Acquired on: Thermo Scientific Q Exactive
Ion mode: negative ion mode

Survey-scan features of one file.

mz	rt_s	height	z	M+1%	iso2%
481.978	818	3.3e5	-	-	-
442.017	818	3.1e5	-	-	-
194.901	818	2.5e5	-	-	-
523.057	818	2.5e5	-	-	-
363.020	818	2.4e5	-	-	-
336.994	818	2.2e5	-	-	-
603.966	819	1.2e6	1	13	-
254.959	819	6.9e5	-	-	-
312.464	819	4.0e5	2	22	-
523.999	819	3.6e5	-	-	-
296.983	819	2.3e5	-	-	-
96.933	821	1.3e6	-	-	-
277.033	821	1.2e6	1	5	-
78.936	821	8.6e5	-	-	-
285.973	821	2.3e5	-	-	-
75.009	823	1.2e6	-	-	-
78.981	823	1.0e6	-	-	-
701.943	823	3.0e5	-	-	-
74.025	825	1.1e6	-	-	-
97.974	825	5.6e5	-	-	-
334.880	825	5.1e5	-	-	-
80.963	825	5.0e5	-	-	-
292.768	825	2.8e5	-	-	-
278.950	825	2.8e5	-	-	-
293.086	825	2.8e5	-	-	-
148.044	825	2.2e5	-	-	-
132.946	826	1.7e6	-	-	-
78.981	826	9.8e5	-	-	-
510.859	826	8.7e5	-	-	-
586.854	826	7.8e5	-	-	-
197.895	826	5.8e5	-	-	-
608.836	826	3.4e5	-	-	-
451.126	828	1.3e6	-	-	-
413.171	828	1.1e6	-	-	-
512.823	828	8.7e5	-	-	-
159.965	828	7.8e5	-	-	-
194.857	828	6.5e5	-	-	-
134.943	828	5.9e5	-	-	-
414.846	828	5.5e5	-	-	-
549.103	828	5.0e5	-	-	-
610.800	828	4.1e5	-	-	-
521.983	828	3.9e5	-	-	-
198.983	828	3.4e5	-	-	-
88.988	828	3.1e5	-	-	-
293.083	828	2.8e5	-	-	-
78.985	828	2.8e5	-	-	-
140.977	828	2.7e5	-	-	-
450.123	828	2.5e5	-	-	-
176.859	828	2.5e5	-	-	-
398.886	828	2.4e5	-	-	-
232.902	828	2.2e5	-	-	-
175.947	828	2.2e5	-	-	-
97.006	830	1.5e6	-	-	-
198.918	830	1.0e6	-	-	-
353.149	830	8.6e5	-	-	-
106.041	830	7.8e5	-	-	-
177.010	830	4.6e5	-	-	-
178.884	830	2.4e5	-	-	-
195.031	831	3.2e5	-	-	-
98.956	831	2.4e5	-	-	-
78.986	831	2.2e5	-	-	-
77.015	833	2.2e5	-	-	-
97.005	836	8.0e5	-	-	-
126.905	836	6.5e5	-	-	-
211.001	840	3.7e5	-	-	-
97.006	842	7.1e5	-	-	-
237.989	842	4.4e5	-	-	-
423.030	842	4.0e5	-	-	-
97.002	842	3.6e5	-	-	-
78.936	842	3.6e5	-	-	-
96.932	842	2.3e5	-	-	-
148.044	842	2.2e5	-	-	-
346.987	847	2.6e5	-	-	-
96.933	850	5.4e5	-	-	-
97.005	852	4.5e5	-	-	-
96.940	855	1.4e6	-	-	-
98.974	860	7.5e5	-	-	-
96.940	862	1.3e6	-	-	-
378.013	862	8.1e5	-	-	-
106.041	862	4.1e5	-	-	-
475.990	862	2.8e5	-	-	-
96.934	864	2.6e5	-	-	-
218.035	865	3.2e5	-	-	-
324.083	867	2.7e5	-	-	-
242.199	867	2.6e5	-	-	-
182.059	869	4.1e5	-	-	-
425.146	869	2.8e5	1	16	-
241.959	869	2.7e5	-	-	-
97.001	872	1.1e6	-	-	-
244.059	872	7.2e5	-	-	-
337.001	872	4.0e5	1	14	42
221.060	872	2.2e5	-	-	-
122.985	874	4.1e5	-	-	-
362.039	874	2.8e5	-	-	-
119.017	879	1.3e6	-	-	-
96.933	884	3.0e5	-	-	-
97.000	889	9.8e5	-	-	-
112.986	889	7.5e5	-	-	-
97.005	891	2.4e5	-	-	-
96.939	898	9.1e5	-	-	-
76.970	901	3.4e5	-	-	-
97.000	902	8.6e5	-	-	-
73.029	904	4.9e5	-	-	-
96.933	904	2.5e5	-	-	-
106.041	905	3.2e5	-	-	-
96.939	905	8.3e5	-	-	-
96.933	905	2.5e5	-	-	-
96.940	907	6.4e5	-	-	-
97.000	908	7.8e5	-	-	-
97.000	909	7.5e5	-	-	-
97.006	910	2.3e5	-	-	-
96.939	911	7.7e5	-	-	-
96.934	911	2.3e5	-	-	-
96.933	914	2.2e5	-	-	-
118.041	915	2.3e5	-	-	-
97.000	916	7.1e5	-	-	-
96.933	917	2.3e5	-	-	-
106.041	919	4.5e5	-	-	-
96.933	919	2.2e5	-	-	-
97.000	921	7.3e5	-	-	-
97.000	923	7.3e5	-	-	-
97.006	923	2.2e5	-	-	-
97.000	924	6.9e5	-	-	-
120.035	924	3.7e5	-	-	-
96.939	924	7.3e5	-	-	-
97.001	925	6.3e5	-	-	-
96.933	926	2.2e5	-	-	-
134.865	927	2.8e5	-	-	-
132.868	927	5.0e5	-	-	-
96.999	928	4.5e5	-	-	-
96.939	928	7.2e5	-	-	-
97.000	929	7.5e5	-	-	-
96.933	931	2.2e5	-	-	-
114.936	932	4.8e5	-	-	-
125.900	932	2.4e5	-	-	-
96.933	933	2.4e5	-	-	-
96.939	934	8.0e5	-	-	-
134.895	935	8.3e5	-	-	-
136.892	935	2.2e5	-	-	-
97.006	935	2.5e5	-	-	-
106.041	936	3.5e5	-	-	-
97.000	937	6.1e5	-	-	-
97.006	937	2.6e5	-	-	-
97.001	937	6.8e5	-	-	-
116.929	938	7.7e5	-	-	-
97.000	938	7.7e5	-	-	-
96.933	938	2.6e5	-	-	-
97.001	939	7.7e5	-	-	-
96.940	939	7.5e5	-	-	-
96.939	942	9.3e5	-	-	-
96.939	943	9.9e5	-	-	-
97.001	944	8.6e5	-	-	-
97.006	945	3.1e5	-	-	-
97.000	945	1.0e6	-	-	-
96.933	946	3.1e5	-	-	-
97.000	946	1.0e6	-	-	-
197.895	947	3.1e5	-	-	-
96.939	947	1.1e6	-	-	-
97.000	948	1.1e6	-	-	-
97.006	949	3.4e5	-	-	-
96.933	950	3.4e5	-	-	-
96.939	950	1.1e6	-	-	-
134.895	951	3.6e5	-	-	-
97.000	951	1.1e6	-	-	-
111.009	952	3.9e5	-	-	-
96.932	952	2.5e5	-	-	-
97.000	953	9.9e5	-	-	-
134.895	953	3.6e5	-	-	-
96.933	953	3.4e5	-	-	-
96.939	954	1.1e6	-	-	-
97.006	955	3.4e5	-	-	-
96.933	955	3.3e5	-	-	-
97.000	957	1.2e6	-	-	-
96.938	957	6.6e5	-	-	-
96.939	958	1.1e6	-	-	-
118.051	958	4.7e5	-	-	-
97.007	958	3.2e5	-	-	-
97.000	959	1.1e6	-	-	-
106.041	959	3.5e5	-	-	-
390.901	960	2.2e5	-	-	-
292.924	960	1.5e6	-	-	-
96.939	961	1.2e6	-	-	-
96.933	961	3.3e5	-	-	-
134.895	961	3.0e5	-	-	-
97.000	962	1.1e6	-	-	-
73.029	962	4.0e5	-	-	-
98.972	962	3.6e5	-	-	-
96.939	963	1.1e6	-	-	-
98.974	963	6.2e5	-	-	-
105.038	964	1.5e6	-	-	-
412.883	965	3.6e5	-	-	-
334.880	965	3.0e5	-	-	-
96.933	966	3.2e5	-	-	-
134.895	967	3.6e5	-	-	-
97.006	968	3.3e5	-	-	-
97.000	968	1.0e6	-	-	-
96.934	968	3.4e5	-	-	-
96.939	968	1.1e6	-	-	-
227.087	972	2.8e5	-	-	-
97.005	972	2.2e5	-	-	-
98.974	972	5.7e5	-	-	-
96.934	973	3.2e5	-	-	-
97.000	974	9.3e5	-	-	-
96.938	974	2.5e5	-	-	-
97.006	975	2.9e5	-	-	-
97.000	975	1.0e6	-	-	-
97.006	976	2.8e5	-	-	-
120.035	977	3.9e5	-	-	-
96.933	978	2.8e5	-	-	-
97.000	978	9.6e5	-	-	-
147.030	979	3.2e5	-	-	-
96.939	979	9.0e5	-	-	-
120.038	980	5.4e5	-	-	-
97.007	980	2.2e5	-	-	-
96.933	981	2.6e5	-	-	-
97.000	981	9.0e5	-	-	-
222.135	981	4.9e5	-	-	-
97.006	982	2.7e5	-	-	-
134.895	983	2.9e5	-	-	-
96.933	983	2.6e5	-	-	-
96.940	984	7.3e5	-	-	-
270.003	984	3.5e5	-	-	-
96.939	985	8.6e5	-	-	-
96.938	990	2.9e5	-	-	-
96.939	991	7.7e5	-	-	-
96.933	991	2.4e5	-	-	-
97.000	993	7.6e5	-	-	-
96.939	994	7.2e5	-	-	-
97.006	994	2.2e5	-	-	-
96.939	996	7.2e5	-	-	-
254.913	997	9.5e5	-	-	-
314.880	997	2.7e5	-	-	-
96.934	998	2.2e5	-	-	-
96.939	999	7.2e5	-	-	-
96.939	999	6.7e5	-	-	-
97.000	1000	6.9e5	-	-	-
252.924	1004	2.6e5	-	-	-
274.873	1004	3.1e5	-	-	-
103.040	1005	3.6e5	-	-	-
96.939	1005	6.7e5	-	-	-
194.906	1006	1.1e6	-	-	-
97.000	1006	6.5e5	-	-	-
97.001	1008	5.7e5	-	-	-
95.980	1008	3.9e5	-	-	-
96.939	1009	6.4e5	-	-	-
156.005	1009	3.3e5	-	-	-
235.954	1010	3.2e5	-	-	-
120.035	1011	5.2e5	-	-	-
129.056	1013	7.4e5	-	-	-
156.001	1013	7.0e5	-	-	-
83.025	1013	3.2e5	-	-	-
115.040	1013	1.0e6	-	-	-
96.940	1013	5.3e5	-	-	-
156.998	1013	5.0e5	-	-	-
100.986	1013	6.3e5	-	-	-
73.029	1014	5.0e5	-	-	-
118.970	1014	2.4e5	-	-	-
86.000	1014	8.3e5	-	-	-
100.986	1014	6.7e5	-	-	-
141.080	1015	8.5e5	-	-	-
97.000	1015	4.7e5	-	-	-
134.973	1015	2.2e5	-	-	-
228.932	1015	2.9e5	-	-	-
188.939	1015	2.9e5	-	-	-
298.932	1016	6.6e5	-	-	-
144.975	1016	5.1e5	-	-	-
100.986	1016	7.5e5	-	-	-
86.000	1016	7.2e5	-	-	-
118.970	1017	4.3e5	-	-	-
220.945	1017	3.5e5	-	-	-
116.929	1017	1.4e6	-	-	-
306.919	1017	2.2e5	-	-	-
176.984	1017	1.6e6	-	-	-
162.960	1017	6.6e5	-	-	-
302.948	1017	2.9e5	-	-	-
158.939	1017	2.7e5	-	-	-
270.943	1018	9.2e5	-	-	-
200.955	1018	8.4e5	-	-	-
262.955	1018	8.1e5	-	-	-
304.940	1018	5.6e5	-	-	-
240.947	1018	4.2e5	-	-	-
276.950	1018	2.7e5	-	-	-
299.006	1018	2.6e5	-	-	-
116.929	1018	1.7e6	-	-	-
126.905	1018	1.6e6	-	-	-
121.031	1018	1.6e6	-	-	-
258.987	1018	6.3e5	-	-	-
380.935	1018	4.5e5	-	-	-
100.010	1018	5.1e5	-	-	-
141.965	1018	3.8e5	-	-	-
232.979	1019	3.9e5	-	-	-
136.991	1019	2.8e5	-	-	-
172.958	1019	1.4e6	-	-	-
106.041	1019	1.2e6	-	-	-
101.981	1019	7.7e5	-	-	-
154.947	1019	3.7e5	-	-	-
216.060	1019	3.4e5	-	-	-
253.078	1019	2.4e5	-	-	-
83.025	1019	5.9e5	-	-	-
310.935	1019	3.7e5	-	-	-
82.003	1019	2.7e5	-	-	-
392.938	1019	2.4e5	-	-	-
261.979	1020	3.5e5	-	-	-
222.892	1020	2.5e5	-	-	-
344.959	1020	6.3e5	-	-	-
222.910	1020	3.9e5	-	-	-
470.925	1020	2.5e5	-	-	-
330.964	1020	2.4e5	-	-	-
352.946	1021	1.1e6	1	6	-
223.150	1021	2.7e5	-	-	-
89.024	1021	1.5e6	-	-	-
434.949	1021	8.5e5	-	-	-
386.943	1021	6.3e5	-	-	-
181.088	1021	2.8e5	-	-	-
330.989	1021	2.2e5	-	-	-
242.965	1021	2.2e5	-	-	-
155.066	1022	2.4e5	-	-	-
196.994	1022	4.1e5	-	-	-
139.726	1022	2.7e5	-	-	-
224.015	1022	2.5e5	-	-	-
116.072	1022	1.7e6	-	-	-
295.089	1022	6.4e5	-	-	-
82.003	1022	3.9e5	-	-	-
223.129	1023	1.0e6	-	-	-
598.955	1023	9.6e5	1	19	-
329.988	1023	6.9e5	-	-	-
138.988	1023	2.7e5	-	-	-
516.952	1023	8.7e5	-	-	-
179.976	1023	3.3e5	-	-	-
505.472	1023	2.9e5	-	-	-
412.967	1023	2.6e5	-	-	-
450.980	1023	1.8e6	-	-	-
142.075	1024	4.8e5	-	-	-
305.197	1024	8.5e5	-	-	-
263.151	1024	2.3e5	-	-	-
89.024	1024	1.6e6	-	-	-
183.014	1024	3.6e5	-	-	-
227.005	1024	3.6e5	-	-	-
557.953	1024	2.6e5	-	-	-
304.852	1025	9.0e5	-	-	-
166.984	1025	6.7e5	-	-	-
236.065	1025	4.8e5	-	-	-
386.782	1025	4.1e5	-	-	-
305.223	1025	2.7e5	-	-	-
240.992	1025	2.4e5	-	-	-
121.014	1025	2.7e5	-	-	-
248.986	1025	2.7e5	-	-	-
262.875	1025	2.4e5	-	-	-
131.091	1025	2.3e5	-	-	-
222.912	1025	1.4e6	-	-	-
116.072	1025	1.4e6	-	-	-
306.019	1025	4.1e5	-	-	-
99.037	1025	2.9e5	-	-	-
422.968	1025	2.2e5	-	-	-
369.980	1025	2.2e5	-	-	-
223.127	1026	1.7e6	1	5	-
305.194	1026	1.1e6	-	-	-
106.041	1026	1.1e6	-	-	-
83.025	1026	6.2e5	-	-	-
387.271	1026	5.1e5	-	-	-
180.038	1026	4.7e5	-	-	-
471.985	1026	3.8e5	-	-	-
142.324	1026	3.5e5	-	-	-
283.961	1026	3.1e5	-	-	-
263.148	1026	2.9e5	-	-	-
439.966	1026	2.8e5	-	-	-
712.963	1026	2.6e5	-	-	-
742.958	1026	2.3e5	-	-	-
98.025	1026	2.2e5	-	-	-
494.995	1026	2.1e5	-	-	-
120.017	1026	4.2e5	-	-	-
137.028	1026	2.5e5	-	-	-
197.049	1026	6.5e5	-	-	-
265.075	1026	3.9e5	-	-	-
304.820	1026	3.8e5	-	-	-
141.235	1026	3.7e5	-	-	-
638.947	1026	3.5e5	-	-	-
141.194	1026	3.0e5	-	-	-
614.986	1026	1.6e6	-	-	-
118.970	1026	1.1e6	-	-	-
494.970	1026	5.9e5	-	-	-
225.994	1026	5.3e5	-	-	-
74.024	1026	3.3e5	-	-	-
224.999	1027	8.5e5	-	-	-
576.973	1027	6.4e5	-	-	-
98.975	1027	2.9e5	-	-	-
120.020	1027	2.7e5	-	-	-
282.975	1027	2.4e5	-	-	-
524.967	1027	4.0e5	-	-	-
483.966	1027	3.4e5	-	-	-
262.876	1027	2.9e5	-	-	-
561.975	1027	2.7e5	-	-	-
307.003	1027	2.4e5	-	-	-
344.812	1027	2.3e5	-	-	-
304.851	1027	1.4e6	1	7	-
139.727	1027	4.5e5	-	-	-
142.325	1027	4.5e5	-	-	-
171.139	1027	2.6e5	-	-	-
78.959	1028	1.5e6	-	-	-
468.946	1028	6.5e5	-	-	-
